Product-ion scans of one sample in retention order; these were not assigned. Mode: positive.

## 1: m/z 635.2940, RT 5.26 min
strong (>30%): 321.109
medium (5-30%): 322.116 337.104 321.200 259.167 633.318 560.284 633.362
weak (<5%): 409.286 474.711 261.111 365.191 395.163 485.278 559.269 283.157 330.105 536.266

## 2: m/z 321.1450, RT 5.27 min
strong (>30%): 319.185 197.120 221.104 283.033 285.262 106.036 148.120 151.113 211.093 225.156 233.113 291.168 105.033 139.070 183.125 131.082 151.148 161.126

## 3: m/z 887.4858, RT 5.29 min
strong (>30%): 883.433 155.071 559.312 718.952 867.418 741.326 884.430 866.412 390.191 419.171 509.773 671.282 115.975 759.350 249.159 578.092 732.416 123.118

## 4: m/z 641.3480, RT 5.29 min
strong (>30%): 143.088 128.062 147.122 129.067 107.088 133.098 171.116 199.146 131.085 638.334 157.100 227.126 145.102 638.410 117.068 581.253 119.082 149.058

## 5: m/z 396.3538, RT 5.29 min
strong (>30%): 394.296 105.076 129.114 185.129 347.141 359.259 163.108 239.162 249.137 336.679 195.130 253.799 263.203 160.990 222.085 394.105 187.098 206.091

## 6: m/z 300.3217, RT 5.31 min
strong (>30%): 282.279
medium (5-30%): 283.282 252.267 264.268 265.267
weak (<5%): 284.297 253.271 95.080 113.063 211.203 149.135 195.108 212.218 223.174 137.094 151.140 236.231 241.192

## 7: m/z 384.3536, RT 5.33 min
strong (>30%): 325.236 382.297 335.123 171.137 367.252 160.033
medium (5-30%): 135.121 208.113 324.237 369.266 375.252 108.087 144.092 239.110 159.076 291.728 323.220 136.118

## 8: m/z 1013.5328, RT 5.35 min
strong (>30%): 593.267 205.104 129.072 713.312 774.344 893.388 198.137 165.068 654.298 143.084 773.342 155.088 233.131 1011.420 234.131 208.119 451.246 218.102

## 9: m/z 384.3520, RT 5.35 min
strong (>30%): 325.234 382.296
medium (5-30%): 326.238 125.131 209.193 223.204 282.279 323.218 157.059 283.294 121.007 135.117 95.083 241.216 245.043 369.215 376.181 340.198

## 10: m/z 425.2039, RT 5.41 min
strong (>30%): 291.034 410.920 292.153 347.174 423.689 237.097 287.138 270.125 422.250 107.085 159.116 295.089 307.207 334.097 365.305 423.337 217.161 257.222

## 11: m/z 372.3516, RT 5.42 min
strong (>30%): 149.059 313.238 105.034
medium (5-30%): 314.242 144.106 370.293 171.104 125.096 193.195
weak (<5%): 155.104 227.126 93.070 137.057 209.070 229.267 111.081 179.002 352.298

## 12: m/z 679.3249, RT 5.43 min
strong (>30%): 365.135 337.104 366.139
medium (5-30%): 338.104 339.118 367.138
weak (<5%): 359.232 365.226 368.147 149.094 677.391 260.036 515.178 522.733 127.116 229.073 286.101 98.988

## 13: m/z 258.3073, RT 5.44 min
strong (>30%): 240.270 117.089 163.077 226.120 97.100 129.072 131.110 118.098 194.092 103.076 163.146 239.128 243.070 105.034 160.987 211.199 93.068 112.927

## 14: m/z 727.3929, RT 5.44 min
strong (>30%): 427.205 225.164 154.080 155.087 170.106 434.072 416.062 226.164 412.240 171.116 106.073 485.282 547.280 648.334 276.105 411.235 261.108 156.101

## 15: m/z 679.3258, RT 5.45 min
strong (>30%): 365.137 337.104
medium (5-30%): 366.140 338.107 367.139
weak (<5%): 337.186 365.678 105.031 339.110 341.254 621.367 367.252 144.083 283.130 608.271 325.160 368.077 233.070

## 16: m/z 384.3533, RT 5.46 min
strong (>30%): 325.237
medium (5-30%): 223.206 326.241 241.217
weak (<5%): 144.102 327.245 382.134 242.222 129.080

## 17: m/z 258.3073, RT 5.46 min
strong (>30%): 189.169 163.075 240.268 149.131 171.101 147.113 162.136 161.134 175.148 105.070 107.087 135.113 176.153 190.167 201.163 163.145 177.162
medium (5-30%): 121.101

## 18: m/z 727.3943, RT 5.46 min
strong (>30%): 225.166 647.332 131.089 725.300 171.118 416.065 145.100 117.068 281.171 285.179 105.068 197.141 427.203 341.659 646.304 725.356 179.007 607.275

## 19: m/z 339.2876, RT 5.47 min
strong (>30%): 337.104
weak (<5%): 163.074

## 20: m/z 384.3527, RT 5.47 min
strong (>30%): 325.237
medium (5-30%): 326.241 241.216 223.204
weak (<5%): 144.100 327.245 242.219 382.128 369.284 129.078

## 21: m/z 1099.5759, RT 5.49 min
strong (>30%): 799.348 739.333 417.242 559.270 919.391 619.292 247.140 117.069 800.356 679.326 357.222 979.419
medium (5-30%): 119.086 680.308 477.259 193.100 859.379 1096.504

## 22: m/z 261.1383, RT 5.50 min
strong (>30%): 259.278 259.102 225.141 146.104 123.122 147.115 158.104 256.057 219.105 243.209 129.067 201.081 209.153 258.269 105.070 143.108 210.992

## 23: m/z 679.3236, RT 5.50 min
strong (>30%): 365.136 337.106
medium (5-30%): 366.138 338.106 367.141
weak (<5%): 119.084 151.114 475.346 676.408 658.391 274.163 160.995 677.350 677.393 283.096 298.917 347.219 455.346

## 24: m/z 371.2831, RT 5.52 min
strong (>30%): 125.095 189.114 227.128 127.112 313.239 171.105 126.100
medium (5-30%): 245.074 307.670 150.106 299.113 351.213 317.264 350.196 91.054 187.038 209.144 279.143

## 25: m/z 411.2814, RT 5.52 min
strong (>30%): 409.220 393.270 129.069 304.667 374.298 160.929 211.127 326.114 257.123 357.284 122.988 175.982 215.147 263.203 331.062 107.085 169.091 349.252

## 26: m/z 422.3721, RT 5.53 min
strong (>30%): 420.277 223.060 223.093 279.033 91.055 337.131 153.085 280.843 110.099 129.067 171.116 205.191 209.061 253.170 267.166 123.080 404.242 149.982

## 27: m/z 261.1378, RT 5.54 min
strong (>30%): 259.279 259.090 172.080 243.176 141.988 109.105 167.086 199.157 229.153 257.028 133.105 201.118 226.040
medium (5-30%): 201.081

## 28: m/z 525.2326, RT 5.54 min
strong (>30%): 147.115 489.351 337.273 505.339 409.137 488.406 332.125 291.199 119.082 133.084 261.112 398.188 112.993 149.060 152.107 321.164 323.205 379.280

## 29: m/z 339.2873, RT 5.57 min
strong (>30%): 337.104
medium (5-30%): 163.074
weak (<5%): 337.237 198.148 297.067 155.072 105.034 131.087 229.072 271.083 319.211 107.087 168.019 188.021 200.121 289.150 299.140 179.175

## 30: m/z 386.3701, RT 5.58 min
strong (>30%): 327.251 384.312 211.064 323.117 147.115 261.246 341.111 157.123 170.124 199.129 235.087 329.256 373.214 192.075 379.148 259.171 338.264 365.020

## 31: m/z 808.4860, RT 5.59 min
strong (>30%): 731.345 431.241 251.180 371.222 311.202 732.350 491.266 119.085 143.087 671.332
medium (5-30%): 133.066 141.070 171.113 145.101 372.226 733.344 672.326 117.069

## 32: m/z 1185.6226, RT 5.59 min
strong (>30%): 398.327 1005.435 1065.449 945.411 946.415 886.392 443.262 826.351 1125.492 1126.486 825.371 765.331 1181.548 191.109 766.367 1006.433 948.406 1125.449

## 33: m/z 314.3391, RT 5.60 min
strong (>30%): 149.059 105.032
medium (5-30%): 150.063 296.291 106.038 151.114 295.225 275.158
weak (<5%): 285.037 119.088 123.124 144.941 107.087 207.137 251.200 267.289 293.167 147.113

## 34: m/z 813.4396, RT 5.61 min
strong (>30%): 251.179 195.117 129.068 488.393 119.085 107.084 117.071 181.101 311.203 143.084 373.237 105.069 167.082 733.350 650.455 91.053 155.086 309.196

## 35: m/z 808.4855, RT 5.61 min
strong (>30%): 731.351 732.348 431.245 251.180 117.069 91.056 371.215 491.261 311.200 129.070 432.250 145.100 153.070 167.088 194.106 488.383 139.072 372.219

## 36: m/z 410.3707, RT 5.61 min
strong (>30%): 351.252 352.255
medium (5-30%): 408.252 144.102 91.055 268.071 95.085 279.186 105.036 123.113 275.204 344.096 373.122 207.168 211.148 366.218 397.142 147.115

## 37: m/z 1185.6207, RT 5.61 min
strong (>30%): 1065.456 765.343 945.412 825.359 885.394 1066.458 1005.439 1125.459 273.173 1006.431 947.429 766.353 826.367 217.120 171.119 384.239 325.184 1183.528

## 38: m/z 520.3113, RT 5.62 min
strong (>30%): 163.075 105.032
medium (5-30%): 369.129 117.092 517.309 323.148 518.315 301.159 271.090 310.175 506.256 392.205 197.003 246.052 407.193 437.269 510.775 123.082

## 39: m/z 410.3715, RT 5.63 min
strong (>30%): 351.253
medium (5-30%): 352.260 125.096 96.090 109.100 266.238 281.160 227.174 323.234 387.326 129.065 378.684
weak (<5%): 404.718 190.124 191.137 239.162 279.100 362.249

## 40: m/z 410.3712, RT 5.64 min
strong (>30%): 351.253
medium (5-30%): 352.254 249.220 123.118 197.103 144.102 267.232 161.134 293.214 155.999 171.137 193.192 197.081 335.247 232.221 260.110 123.080 271.096

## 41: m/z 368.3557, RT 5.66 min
strong (>30%): 366.141 307.263
medium (5-30%): 351.251 308.271 156.101 276.191 289.150 167.115 266.108 105.072 210.960 211.087 241.835 135.116 269.178 277.216 333.269 345.132

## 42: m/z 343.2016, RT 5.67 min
strong (>30%): 163.075 105.033
medium (5-30%): 328.320 164.079 119.048 164.100 317.164 310.303 323.248 114.041 154.095 155.101 97.098 316.121 325.228 105.068 147.125 240.236

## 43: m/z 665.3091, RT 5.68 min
strong (>30%): 351.120 337.104
medium (5-30%): 352.123 353.077 338.104 291.008 325.195 352.988 192.091 145.111 267.023 461.214 131.087 217.108 420.960 611.649 645.430 464.748

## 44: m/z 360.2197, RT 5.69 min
strong (>30%): 163.075
medium (5-30%): 105.033 177.092 106.039 149.057 164.081
weak (<5%): 351.701 329.169 297.296 270.226 138.981 178.104 267.267 141.094 165.079 185.053 215.121 243.051

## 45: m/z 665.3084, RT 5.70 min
strong (>30%): 337.103 351.119
medium (5-30%): 338.107 352.123 353.120 353.080 395.068 431.108 663.400 524.198 401.153 464.050
weak (<5%): 175.066 211.110 153.087 228.131 245.070 311.233

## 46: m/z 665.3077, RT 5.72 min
strong (>30%): 351.123 337.105
medium (5-30%): 352.125 353.126 353.082 338.109 528.207 395.275 395.246 627.411 286.162 602.367 629.469 180.092 220.063 223.132 321.175 527.152

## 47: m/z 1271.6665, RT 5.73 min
strong (>30%): 1151.487 1211.503 1152.486 1091.462 1032.448 1212.511 851.378 911.402 1268.575 972.440 145.102 912.403 1092.461 409.250 1033.460 227.141 589.322 183.115

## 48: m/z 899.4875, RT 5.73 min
strong (>30%): 539.268 105.071 235.151 236.159 166.077 207.113 337.219 91.055 659.307 897.433 181.104 155.083 198.137 221.135 184.121 818.396 197.128 277.193

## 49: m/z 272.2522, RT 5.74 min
strong (>30%): 183.174 90.054
medium (5-30%): 109.101 95.085 184.177 165.160 123.117 166.164 256.114 158.963 254.214 107.085 110.102 234.152 125.098 139.072 155.054 178.170

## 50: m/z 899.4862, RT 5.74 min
strong (>30%): 337.216 195.113 719.334 599.282 659.301 119.085 539.271 91.054 479.239 183.115 169.099 107.086 278.200 129.070 93.072 895.440 155.088 209.126

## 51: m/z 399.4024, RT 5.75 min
strong (>30%): 296.294
medium (5-30%): 297.297 339.253 298.296
weak (<5%): 383.290 237.224 255.228 109.102 340.263 214.748 297.187 105.080 262.981 105.038 174.963 286.812 153.026 85.027

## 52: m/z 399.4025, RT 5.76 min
strong (>30%): 296.294
medium (5-30%): 297.299 159.071 298.307 339.258 384.297
weak (<5%): 301.166 109.065 301.128 121.107 361.197 147.117 255.039 127.148 272.227 328.173 363.135 364.291

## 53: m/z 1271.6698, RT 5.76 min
strong (>30%): 1151.490 1091.468 1211.511 1031.448 1212.515 1152.488 971.425 911.417 1092.470 207.112
medium (5-30%): 155.089 1268.586 1267.596 247.149 972.414 589.319 1032.436 257.130

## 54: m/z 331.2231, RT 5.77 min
strong (>30%): 149.059
medium (5-30%): 105.034 150.062
weak (<5%): 215.034 135.085 211.098 246.195 113.078 271.191 285.097 329.202 82.054 151.067 311.149 329.249 97.098 157.054 277.215

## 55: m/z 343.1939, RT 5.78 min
strong (>30%): 163.074 105.033
medium (5-30%): 164.079 341.344 106.033 215.176 223.209 296.307
weak (<5%): 107.040 135.115 171.124 263.120 289.261 153.129 282.184 149.058 167.034 195.143

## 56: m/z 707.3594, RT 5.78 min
strong (>30%): 365.135 366.141
medium (5-30%): 337.106 564.643 705.430 329.177 379.191 539.267 308.696 367.151 488.221 505.276 126.986 223.120 233.198 339.098 107.093 137.096

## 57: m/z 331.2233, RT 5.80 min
strong (>30%): 149.059
medium (5-30%): 105.032 150.063 289.156
weak (<5%): 242.141 281.146 106.045 151.062 267.069 314.314 111.120 297.088 108.029 197.019 297.214 111.078 163.070 250.044

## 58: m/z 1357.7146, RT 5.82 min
strong (>30%): 1298.558 1297.539 1237.529 1238.521 1239.540 1178.510 1177.519 1299.582 1179.514 1117.472 998.439 937.414 1057.465 288.184 203.082 217.103 1299.521
medium (5-30%): 878.408

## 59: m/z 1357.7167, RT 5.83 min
strong (>30%): 1237.518 1298.556 1297.547 1238.524 1117.484 1177.507 1299.541
medium (5-30%): 676.355 1118.481 1119.495 335.203 1178.508 997.446 513.285 1179.526 1239.552 1057.447 206.108

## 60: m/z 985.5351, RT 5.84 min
strong (>30%): 625.299 745.336 239.180 685.319 172.126 363.240 626.301 231.124 221.133 505.252 159.118 247.151 303.208 171.117 195.109 169.106 179.079 166.808

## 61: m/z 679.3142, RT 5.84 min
strong (>30%): 365.136 337.105
medium (5-30%): 366.139 338.106 367.140
weak (<5%): 661.431 339.111 365.249

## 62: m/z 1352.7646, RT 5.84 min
strong (>30%): 1297.546 1237.531 1117.482 1177.488 1178.504 349.193 616.334 1239.522 291.172 269.141 437.248 938.416 245.127 555.310 307.165 495.295 556.302 1179.510

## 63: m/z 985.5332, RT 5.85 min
strong (>30%): 143.084 805.363 626.316 195.114 133.100 505.253 745.331 197.128 193.097 117.069 685.320 303.210 423.249 363.234 145.102 906.451 983.453 221.138

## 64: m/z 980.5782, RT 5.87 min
strong (>30%): 903.415 745.341 117.072 805.344 203.105 221.133 145.098 247.142 91.056 363.227 207.114 233.132 483.267 685.317 805.393 261.159 625.300 131.085

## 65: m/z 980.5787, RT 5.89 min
strong (>30%): 903.419 904.424 363.234 129.069
medium (5-30%): 91.055 187.146 131.087 303.210 219.129 202.077 155.083 904.484 259.168 797.828 133.062 356.843 484.286 543.288

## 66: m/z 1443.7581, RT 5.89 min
strong (>30%): 1384.606 1384.595 1383.577 1386.588 1325.561 1263.544 1440.674 1324.554 1265.550 1323.546 461.288 555.374 825.320 1264.534 201.126 301.186 387.177 837.462

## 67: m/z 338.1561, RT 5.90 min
strong (>30%): 322.245 265.084 332.700 161.134 233.131 146.003 328.993 117.001 202.810 214.949 235.163 259.142 295.079 301.248 331.214 171.137 233.994 252.089

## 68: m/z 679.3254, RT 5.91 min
strong (>30%): 337.105 365.136 338.107
medium (5-30%): 366.139 339.107
weak (<5%): 337.194 367.134 677.342 507.746 668.022 470.669 317.173 335.196 366.073 499.759 506.323 530.700 543.328

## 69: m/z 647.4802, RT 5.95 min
strong (>30%): 337.105
medium (5-30%): 147.115 107.086 305.138 366.149 365.139 119.083 630.379 644.401 338.107 645.369 173.062 322.030 629.396 127.054 357.226 221.134 277.166

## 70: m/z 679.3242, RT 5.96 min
strong (>30%): 337.105 365.135
medium (5-30%): 338.108 366.141 339.108 367.146
weak (<5%): 125.118 129.142 277.074 316.117 317.133 105.035 207.134 528.664

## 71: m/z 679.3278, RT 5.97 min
strong (>30%): 337.105 365.135 338.108
medium (5-30%): 366.141 367.138 340.113
weak (<5%): 433.295 177.116 676.404 677.396 234.143 526.257 291.161 501.738 107.093 133.107 353.123 562.236

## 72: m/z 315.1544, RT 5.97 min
strong (>30%): 149.059
medium (5-30%): 105.033 150.062
weak (<5%): 102.949 184.084 291.039 151.068 251.058 279.225 106.040 201.180 282.211 295.079 310.011 223.179 230.987 235.239 313.224

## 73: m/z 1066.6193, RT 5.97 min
strong (>30%): 989.461 449.276 771.356 329.224 389.245 711.327 197.130 217.109 651.284 591.294 951.421 91.053 305.174 531.258 831.373 181.099 119.086 450.266

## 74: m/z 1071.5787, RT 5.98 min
strong (>30%): 389.248 591.293 247.144 249.166 771.355 329.232 129.072 831.376 951.428 143.087 711.337 712.356 891.392 234.136 221.129 347.241 155.087 159.118

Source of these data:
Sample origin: Homo sapiens
Instrument: maXis
Study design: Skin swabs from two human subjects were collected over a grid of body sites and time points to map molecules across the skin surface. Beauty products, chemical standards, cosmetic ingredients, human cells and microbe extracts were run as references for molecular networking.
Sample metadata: material: skin swab
Data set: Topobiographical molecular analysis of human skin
